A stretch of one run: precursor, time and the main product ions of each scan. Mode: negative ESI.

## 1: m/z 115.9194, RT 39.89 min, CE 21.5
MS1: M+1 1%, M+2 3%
70.935 / 1; 70.940 / 1; 99.924 / 12; 115.919 / 100

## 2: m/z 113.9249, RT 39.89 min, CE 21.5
68.994 / 8; 69.998 / 9; 97.930 / 13; 102.972 / 1; 113.925 / 100

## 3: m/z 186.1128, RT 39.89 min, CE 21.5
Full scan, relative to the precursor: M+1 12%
65.905 / 3; 70.920 / 10; 70.924 / 5; 73.899 / 3; 76.988 / 3; 91.128 / 3
124.995 / 4; 125.096 / 60; 139.929 / 3; 142.897 / 12; 158.892 / 22; 186.113 / 100

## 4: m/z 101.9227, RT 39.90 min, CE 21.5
99.924 / 100; 101.923 / 54

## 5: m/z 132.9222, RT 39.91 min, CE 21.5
100.932 / 9; 115.919 / 100; 116.920 / 5; 132.922 / 20

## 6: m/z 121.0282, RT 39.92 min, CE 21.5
79.105 / 4; 94.028 / 7; 121.028 / 100

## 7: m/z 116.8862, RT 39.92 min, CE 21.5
70.972 / 8; 99.924 / 100; 100.925 / 20

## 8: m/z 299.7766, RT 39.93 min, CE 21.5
71.078 / 9; 71.083 / 15; 71.086 / 9; 75.007 / 4; 178.153 / 4; 178.782 / 4
179.960 / 5; 193.077 / 4; 199.850 / 11; 299.777 / 100

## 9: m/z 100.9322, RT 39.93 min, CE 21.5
69.893 / 1; 69.898 / 2; 83.929 / 1; 100.932 / 100

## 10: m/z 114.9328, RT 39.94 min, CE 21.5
68.994 / 3; 97.930 / 9; 99.924 / 78; 114.933 / 100

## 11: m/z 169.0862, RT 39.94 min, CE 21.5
71.049 / 8; 125.060 / 13; 125.096 / 100; 169.086 / 37

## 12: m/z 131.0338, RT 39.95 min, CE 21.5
85.064 / 5; 87.044 / 21; 93.941 / 3; 98.938 / 6; 99.924 / 24; 113.925 / 100
131.034 / 9

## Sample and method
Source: Solanum lycopersicum
MS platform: Thermo Q Exactive Plus Orbitrap
Preparation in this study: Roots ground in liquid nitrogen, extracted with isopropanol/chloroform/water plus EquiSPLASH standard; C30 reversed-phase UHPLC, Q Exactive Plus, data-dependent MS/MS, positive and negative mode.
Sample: extract: isopropanol/chloroform/methanol lipid extraction; strain: Moneymaker; material: roots; treatment: hypoxia (48 h waterlogging); method: C30 reversed phase, negative mode
Title: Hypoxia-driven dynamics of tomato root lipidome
